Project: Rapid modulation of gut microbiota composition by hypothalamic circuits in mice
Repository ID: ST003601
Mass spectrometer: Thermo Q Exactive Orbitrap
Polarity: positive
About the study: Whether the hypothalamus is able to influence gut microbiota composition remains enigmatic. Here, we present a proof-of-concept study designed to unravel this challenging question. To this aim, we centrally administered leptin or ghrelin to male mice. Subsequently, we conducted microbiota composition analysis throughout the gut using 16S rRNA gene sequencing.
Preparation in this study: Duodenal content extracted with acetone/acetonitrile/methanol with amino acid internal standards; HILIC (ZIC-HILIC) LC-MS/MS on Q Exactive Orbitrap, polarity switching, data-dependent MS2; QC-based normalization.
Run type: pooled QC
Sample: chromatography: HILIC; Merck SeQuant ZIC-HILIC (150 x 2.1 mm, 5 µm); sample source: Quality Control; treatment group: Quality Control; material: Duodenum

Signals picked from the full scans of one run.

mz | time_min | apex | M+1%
139.0977 | 18.45 | 2.5e5 | -
303.1772 | 18.45 | 2.0e5 | -
122.0711 | 18.45 | 6.2e4 | -
90.0942 | 18.45 | 4.1e4 | -
204.1342 | 18.50 | 3.7e5 | -
74.0964 | 18.61 | 1.7e6 | -
262.1507 | 18.61 | 1.5e6 | 9
104.0706 | 18.61 | 7.6e5 | -
246.1558 | 18.61 | 6.6e5 | -
284.1325 | 18.61 | 1.4e5 | -
114.0337 | 18.61 | 9.7e4 | -
81.0253 | 18.61 | 4.6e4 | -
114.0760 | 18.61 | 3.9e4 | -
341.1560 | 18.66 | 6.0e4 | -
218.1497 | 18.72 | 5.5e5 | -
261.1554 | 18.72 | 2.5e5 | -
335.1920 | 18.72 | 6.6e4 | -
314.1454 | 18.72 | 6.2e4 | -
186.1236 | 18.72 | 4.6e4 | -
206.1517 | 18.77 | 3.6e5 | 25
275.1709 | 18.77 | 2.1e5 | -
297.1528 | 18.77 | 4.8e4 | -
79.9897 | 18.82 | 6.2e5 | -
175.1440 | 18.82 | 1.1e5 | -
376.2187 | 18.82 | 5.5e4 | -
629.2633 | 18.82 | 5.2e4 | -
116.0705 | 18.88 | 1.9e6 | -
246.1808 | 18.88 | 7.6e4 | -
234.1445 | 18.93 | 8.4e5 | 9
256.1264 | 18.93 | 1.7e5 | -
130.1338 | 18.93 | 1.1e5 | -
115.0725 | 18.93 | 4.1e4 | -
74.0964 | 19.09 | 1.7e6 | -
144.9821 | 19.09 | 1.1e6 | -
156.1495 | 19.09 | 1.8e5 | -
109.0761 | 19.14 | 1.1e5 | -
154.9901 | 19.14 | 6.3e4 | -
156.1130 | 19.14 | 4.9e4 | -
141.1134 | 19.20 | 5.6e5 | -
114.0627 | 19.20 | 2.0e5 | -
142.9480 | 19.20 | 1.0e5 | -
395.7152 | 19.20 | 7.6e4 | -
83.0801 | 19.25 | 1.1e5 | -
80.9479 | 19.25 | 1.1e5 | -
183.9650 | 19.25 | 3.8e4 | -
117.1385 | 19.36 | 5.9e4 | -
142.9385 | 19.36 | 5.2e4 | -
209.9459 | 19.41 | 1.3e5 | -
201.9756 | 19.41 | 6.7e4 | -
143.1542 | 19.41 | 4.8e4 | -
83.0400 | 19.52 | 1.4e5 | -
161.1647 | 19.52 | 8.1e4 | -
246.1808 | 19.52 | 5.8e4 | -
118.0662 | 19.62 | 2.1e5 | -
127.0502 | 19.62 | 5.8e4 | -
213.1232 | 19.62 | 4.8e4 | -
227.1388 | 19.62 | 4.1e4 | -
104.0706 | 19.68 | 1.1e6 | -
131.1291 | 19.78 | 1.3e6 | -
114.0622 | 19.78 | 2.4e5 | -
107.9668 | 19.84 | 1.0e6 | -
192.9443 | 19.84 | 1.9e5 | -
81.0472 | 19.84 | 8.6e4 | -
74.0964 | 19.89 | 1.7e6 | -
208.9182 | 19.89 | 8.2e4 | -
123.0996 | 19.89 | 5.5e4 | -
277.9216 | 19.89 | 4.5e4 | -
227.9254 | 19.89 | 3.8e4 | -
130.1590 | 19.94 | 7.9e5 | -
79.9897 | 19.94 | 5.8e5 | -
197.0007 | 19.94 | 4.4e5 | 8
123.9407 | 19.94 | 2.2e5 | -
151.0964 | 19.94 | 1.7e5 | -
113.0840 | 19.94 | 1.5e5 | -
142.1226 | 19.94 | 1.2e5 | -
165.9254 | 19.94 | 9.5e4 | -
210.1123 | 19.94 | 4.6e4 | -
292.2266 | 19.94 | 4.6e4 | -
426.3207 | 19.94 | 4.5e4 | -
129.1046 | 19.94 | 4.3e4 | -
156.0654 | 19.94 | 3.8e4 | -
84.0807 | 20.00 | 3.3e5 | -
134.0688 | 20.00 | 1.0e5 | -
136.0869 | 20.00 | 8.3e4 | -
114.0553 | 20.00 | 7.5e4 | -
121.9744 | 20.00 | 5.8e4 | -
230.9148 | 20.00 | 3.8e4 | -
188.1756 | 20.05 | 1.2e6 | 9
103.1229 | 20.10 | 2.5e5 | -
79.9897 | 20.26 | 5.9e5 | -
139.0178 | 20.32 | 7.2e4 | -
225.0293 | 20.37 | 3.8e5 | -
159.1491 | 20.37 | 1.9e5 | -
268.9802 | 20.37 | 9.1e4 | -
222.0548 | 20.37 | 5.0e4 | -
209.0425 | 20.37 | 4.1e4 | -
142.0974 | 20.42 | 1.2e5 | -
210.9637 | 20.42 | 9.2e4 | -
104.0706 | 20.48 | 1.6e6 | -
150.0583 | 20.48 | 1.5e6 | -
122.0843 | 20.48 | 1.2e6 | -
133.1052 | 20.48 | 9.1e5 | -
181.0283 | 20.48 | 7.2e5 | 6
91.0583 | 20.48 | 6.8e5 | -
124.1000 | 20.48 | 6.7e5 | -
94.0620 | 20.48 | 3.6e5 | -
193.9736 | 20.48 | 2.7e5 | -
125.9859 | 20.48 | 2.5e5 | -
91.0520 | 20.48 | 1.7e5 | -
227.0337 | 20.48 | 1.4e5 | -
186.0185 | 20.48 | 1.3e5 | -
79.0430 | 20.48 | 1.1e5 | -
213.0181 | 20.48 | 9.7e4 | -
296.9704 | 20.48 | 8.9e4 | -
140.0015 | 20.48 | 8.7e4 | -
186.0073 | 20.48 | 8.1e4 | -
220.9344 | 20.48 | 6.8e4 | -
241.9613 | 20.48 | 6.5e4 | -
313.9603 | 20.48 | 6.1e4 | -
251.9901 | 20.48 | 6.1e4 | -
138.1157 | 20.48 | 5.6e4 | -
154.0722 | 20.48 | 5.5e4 | -
207.9893 | 20.48 | 5.2e4 | -
203.0086 | 20.48 | 5.1e4 | -
200.0229 | 20.48 | 4.3e4 | -
174.1600 | 20.48 | 3.8e4 | -
208.0392 | 20.53 | 4.7e5 | -
184.0028 | 20.53 | 2.9e5 | -
122.5470 | 20.53 | 1.5e5 | -
129.1385 | 20.53 | 1.3e5 | -
171.0055 | 20.53 | 7.4e4 | -
312.9424 | 20.53 | 6.0e4 | -
102.0339 | 20.58 | 1.9e5 | -
244.0351 | 20.58 | 4.4e4 | -
75.0998 | 20.64 | 9.7e4 | -
115.0724 | 20.64 | 4.3e4 | -
155.0926 | 20.75 | 8.3e4 | -
114.0627 | 20.80 | 1.7e5 | -
104.0706 | 20.91 | 9.7e5 | -
74.0964 | 21.01 | 1.7e6 | -
88.0757 | 21.01 | 8.1e5 | -
141.1134 | 21.01 | 5.0e5 | -
638.5716 | 21.01 | 7.9e4 | -
144.9821 | 21.28 | 1.2e6 | -
114.0624 | 21.28 | 3.1e5 | -
634.5402 | 21.28 | 1.1e5 | -
110.0600 | 21.28 | 1.1e5 | -
114.0552 | 21.28 | 6.7e4 | -
238.0990 | 21.28 | 5.4e4 | -
83.0400 | 21.33 | 1.4e5 | -
114.0338 | 21.33 | 7.7e4 | -
130.1590 | 21.39 | 7.7e5 | -
141.1134 | 21.39 | 5.2e5 | -
74.0965 | 21.44 | 1.7e6 | -
79.9897 | 21.44 | 6.1e5 | -
125.1073 | 21.44 | 7.9e4 | -
639.5739 | 21.44 | 4.5e4 | -
124.1000 | 21.71 | 1.9e6 | -
123.0552 | 21.71 | 1.1e6 | -
94.0620 | 21.71 | 1.1e6 | -
86.0964 | 21.71 | 8.1e5 | -
79.9897 | 21.71 | 7.5e5 | -
130.1590 | 21.71 | 7.3e5 | -
146.0811 | 21.71 | 6.9e5 | -
61.0399 | 21.71 | 6.6e5 | -
131.0814 | 21.71 | 5.3e5 | -
91.0519 | 21.71 | 4.9e5 | -
147.1127 | 21.71 | 4.7e5 | -
141.1134 | 21.71 | 4.6e5 | -
74.0713 | 21.71 | 3.6e5 | -
70.0652 | 21.71 | 3.0e5 | -
117.0657 | 21.71 | 2.7e5 | -
177.1022 | 21.71 | 2.3e5 | -
162.0760 | 21.71 | 1.8e5 | -
79.0430 | 21.71 | 1.7e5 | -
138.1156 | 21.71 | 1.6e5 | -
102.0661 | 21.71 | 1.5e5 | -
114.0984 | 21.71 | 1.4e5 | -
77.0426 | 21.71 | 1.3e5 | -
164.0917 | 21.71 | 1.3e5 | -
77.0912 | 21.71 | 1.3e5 | -
610.5402 | 21.71 | 1.3e5 | -
180.0866 | 21.71 | 1.3e5 | -
160.0756 | 21.71 | 1.3e5 | -
111.0894 | 21.71 | 1.1e5 | -
114.0553 | 21.71 | 9.8e4 | -
114.0592 | 21.71 | 9.5e4 | -
121.0820 | 21.71 | 7.2e4 | -
137.0651 | 21.71 | 6.6e4 | -
174.0848 | 21.71 | 6.4e4 | -
635.5432 | 21.71 | 6.2e4 | -
662.5712 | 21.71 | 6.1e4 | -
348.3103 | 21.71 | 5.7e4 | -
140.1069 | 21.71 | 4.5e4 | -
228.1283 | 21.71 | 4.4e4 | -
166.0723 | 21.71 | 4.4e4 | -
173.1284 | 21.71 | 4.3e4 | -
348.0697 | 21.71 | 4.3e4 | -
396.3102 | 21.71 | 4.3e4 | -
376.3413 | 21.71 | 4.2e4 | -
186.0760 | 21.71 | 4.1e4 | -
145.0970 | 21.71 | 3.9e4 | -
115.0726 | 21.71 | 3.8e4 | -
120.0655 | 21.76 | 1.2e6 | -
121.0648 | 21.76 | 3.4e5 | -
156.0720 | 21.76 | 3.1e5 | -
176.1134 | 21.76 | 2.4e5 | -
114.0993 | 21.76 | 8.5e4 | -
114.0343 | 21.76 | 7.7e4 | -
129.1046 | 21.76 | 4.3e4 | -
184.1080 | 21.76 | 4.2e4 | -
83.0810 | 21.92 | 1.2e5 | -
130.1590 | 21.98 | 6.7e5 | -
83.0405 | 21.98 | 1.2e5 | -
114.0622 | 22.08 | 2.2e5 | -
74.0965 | 22.19 | 1.6e6 | -
141.1134 | 22.19 | 4.7e5 | -
174.1349 | 22.30 | 6.8e4 | -
76.0393 | 22.35 | 1.4e6 | -
104.0706 | 22.35 | 1.2e6 | -
94.0620 | 22.35 | 2.0e5 | -
118.0662 | 22.35 | 1.2e5 | -
132.0966 | 22.35 | 8.0e4 | -
132.1070 | 22.35 | 4.8e4 | -
217.1545 | 22.35 | 3.9e4 | -
79.9897 | 22.51 | 4.7e5 | -
141.1134 | 22.51 | 4.5e5 | -
114.0628 | 22.51 | 1.7e5 | -
114.0339 | 22.51 | 7.1e4 | -
114.0622 | 22.83 | 2.2e5 | -
110.0600 | 22.83 | 1.0e5 | -
89.0791 | 22.83 | 4.7e4 | -
137.0458 | 22.88 | 1.9e6 | -
79.9897 | 22.88 | 5.6e5 | -
194.1176 | 22.88 | 2.1e5 | -
222.1486 | 22.88 | 6.9e4 | -
178.1226 | 22.88 | 5.7e4 | -
239.6420 | 22.88 | 5.5e4 | 42
90.0942 | 22.88 | 4.1e4 | -
81.0643 | 22.88 | 4.0e4 | -
141.1134 | 22.94 | 4.9e5 | -
83.0806 | 22.94 | 1.4e5 | -
132.0656 | 22.94 | 1.3e5 | -
114.0988 | 22.94 | 7.5e4 | -
210.1124 | 22.94 | 4.0e4 | -
104.0706 | 22.99 | 1.3e6 | -
150.0583 | 22.99 | 9.6e5 | -
61.0287 | 22.99 | 3.2e5 | -
69.0449 | 22.99 | 1.4e5 | -
154.0722 | 22.99 | 4.7e4 | -
123.0996 | 23.04 | 3.9e4 | -
114.0344 | 23.15 | 6.3e4 | -
286.6916 | 23.20 | 8.4e4 | -
158.9640 | 23.20 | 7.6e4 | -
175.9542 | 23.20 | 7.6e4 | -
114.0996 | 23.20 | 6.2e4 | -
83.0802 | 23.31 | 1.1e5 | -
79.9897 | 23.36 | 5.1e5 | -
90.9766 | 23.36 | 1.2e5 | -
142.9480 | 23.36 | 8.5e4 | -
74.0965 | 23.42 | 1.6e6 | -
141.1134 | 23.42 | 4.8e5 | -
168.1230 | 23.42 | 1.4e5 | -
135.0028 | 23.42 | 8.1e4 | -
142.9385 | 23.42 | 4.3e4 | -
227.9254 | 23.42 | 4.0e4 | -
254.6528 | 23.58 | 4.4e4 | -
75.0917 | 23.63 | 7.9e4 | -
141.9833 | 23.79 | 6.9e4 | -
215.9836 | 23.79 | 4.6e4 | -
81.0487 | 23.79 | 3.8e4 | -
74.0965 | 23.84 | 1.6e6 | -
184.9855 | 23.84 | 4.7e5 | 7
199.0011 | 23.84 | 2.0e5 | -
292.2266 | 23.84 | 4.5e4 | -
181.0143 | 23.90 | 7.8e4 | -
243.0021 | 23.90 | 7.7e4 | -
228.0074 | 23.90 | 6.1e4 | -
150.0583 | 23.95 | 8.4e5 | -
130.1590 | 23.95 | 7.4e5 | -
141.1135 | 23.95 | 5.0e5 | -
94.0621 | 23.95 | 2.1e5 | -
201.9756 | 23.95 | 1.5e5 | -
139.9879 | 23.95 | 1.5e5 | -
96.0443 | 23.95 | 1.2e5 | -
200.9966 | 23.95 | 7.8e4 | -
195.9935 | 23.95 | 5.2e4 | -
134.1062 | 23.95 | 4.4e4 | -
226.0119 | 24.00 | 1.6e5 | -
203.9711 | 24.00 | 5.9e4 | -
183.0099 | 24.00 | 3.9e4 | -
90.0942 | 24.38 | 4.3e4 | -
74.0965 | 24.43 | 1.7e6 | -
79.9898 | 24.54 | 5.9e5 | -
74.0713 | 24.54 | 1.1e5 | -
117.0658 | 24.54 | 9.2e4 | -
150.0584 | 24.59 | 7.7e5 | -
114.0622 | 24.59 | 2.0e5 | -
114.0629 | 24.59 | 1.9e5 | -
83.0809 | 24.59 | 1.7e5 | -
114.0993 | 24.59 | 7.2e4 | -
81.0644 | 24.59 | 4.1e4 | -
123.0553 | 24.64 | 8.4e5 | -
72.0809 | 24.64 | 5.0e5 | -
94.0621 | 24.64 | 1.8e5 | -
225.2073 | 24.64 | 9.9e4 | -
77.0427 | 24.64 | 3.9e4 | -
137.0458 | 24.75 | 1.7e6 | -
104.0706 | 24.80 | 1.2e6 | -
114.0345 | 24.80 | 5.1e4 | -
144.9821 | 24.86 | 1.4e6 | -
82.0481 | 24.91 | 6.9e5 | -
114.0704 | 24.91 | 1.9e5 | -
114.0623 | 24.96 | 1.8e5 | -
110.0600 | 24.96 | 1.0e5 | -
114.0988 | 24.96 | 5.8e4 | -
83.0407 | 25.07 | 1.2e5 | -
137.0458 | 25.12 | 1.7e6 | -
104.0706 | 25.12 | 9.3e5 | -
144.9822 | 25.18 | 1.4e6 | -
110.0599 | 25.23 | 8.0e4 | -
84.0574 | 25.34 | 4.4e5 | -
81.0423 | 25.34 | 1.3e5 | -
74.0965 | 25.39 | 1.4e6 | -
182.9851 | 25.39 | 1.3e6 | -
123.0553 | 25.39 | 7.6e5 | -
84.0808 | 25.39 | 4.1e5 | -
224.0116 | 25.39 | 1.3e5 | -
110.0600 | 25.39 | 8.1e4 | -
201.9909 | 25.39 | 7.6e4 | -
226.9361 | 25.39 | 5.0e4 | -
137.0458 | 25.50 | 1.3e6 | -
81.0643 | 25.55 | 5.0e4 | -
84.0808 | 25.71 | 4.2e5 | -
83.0399 | 25.71 | 1.6e5 | -
180.9897 | 25.71 | 9.0e4 | -
123.0553 | 25.76 | 7.1e5 | -
223.9882 | 25.82 | 1.3e5 | -
240.9436 | 25.82 | 5.7e4 | -
90.0942 | 25.82 | 4.1e4 | -
218.9810 | 25.82 | 3.8e4 | -
183.9888 | 25.87 | 6.0e4 | -
199.9753 | 25.92 | 2.3e5 | -
138.9953 | 25.92 | 7.6e4 | -
83.0810 | 25.98 | 1.5e5 | -
114.0988 | 25.98 | 4.1e4 | -
137.0458 | 26.09 | 1.2e6 | -
76.0394 | 26.09 | 9.5e5 | -
104.0706 | 26.09 | 7.6e5 | -
74.0601 | 26.09 | 5.0e5 | -
199.9172 | 26.09 | 3.8e4 | -
72.0809 | 26.14 | 3.8e5 | -
277.9218 | 26.14 | 8.5e4 | -
257.9337 | 26.14 | 4.1e4 | -
114.0622 | 26.19 | 1.3e5 | -
81.0424 | 26.19 | 1.3e5 | -
95.0572 | 26.19 | 5.0e4 | -
81.0648 | 26.19 | 4.6e4 | -
114.0997 | 26.19 | 3.8e4 | -
84.0808 | 26.25 | 5.4e5 | -
74.0965 | 26.30 | 1.0e6 | -
250.9028 | 26.30 | 8.2e4 | -
192.9444 | 26.35 | 3.7e5 | -
215.9794 | 26.35 | 7.3e4 | -
66.0340 | 26.46 | 2.2e5 | -
141.9582 | 26.46 | 7.0e4 | -
137.0458 | 26.52 | 1.6e6 | -
83.0401 | 26.52 | 1.8e5 | -
152.0585 | 26.52 | 4.3e4 | -
211.9519 | 26.52 | 3.8e4 | -
144.9822 | 26.62 | 1.6e6 | -
115.0696 | 26.62 | 8.2e5 | -
84.0808 | 26.62 | 7.1e5 | -
110.0600 | 26.62 | 7.6e4 | -
123.0553 | 26.67 | 6.5e5 | -
60.0811 | 26.67 | 2.9e5 | -
241.0017 | 26.67 | 1.3e5 | -
84.0443 | 26.67 | 6.7e4 | -
293.8956 | 26.67 | 6.0e4 | -
83.0802 | 26.73 | 1.4e5 | -
84.0808 | 26.84 | 7.5e5 | -
72.0809 | 26.94 | 4.9e5 | -
61.0399 | 26.94 | 3.3e5 | -
82.0527 | 26.94 | 8.2e4 | -
326.3050 | 26.94 | 3.8e4 | -
114.0621 | 27.00 | 1.4e5 | -
81.0258 | 27.00 | 4.9e4 | -
137.0458 | 27.05 | 1.4e6 | -
139.1191 | 27.05 | 1.3e6 | -
104.0706 | 27.05 | 1.1e6 | -
123.0553 | 27.05 | 9.8e5 | -
122.0844 | 27.05 | 8.5e5 | -
62.0603 | 27.05 | 7.5e5 | -
124.1001 | 27.05 | 6.4e5 | -
84.0574 | 27.05 | 6.1e5 | -
60.0447 | 27.05 | 3.4e5 | -
94.0621 | 27.05 | 3.0e5 | -
66.0340 | 27.05 | 2.4e5 | -
83.0406 | 27.05 | 2.1e5 | -
165.9254 | 27.05 | 1.9e5 | -
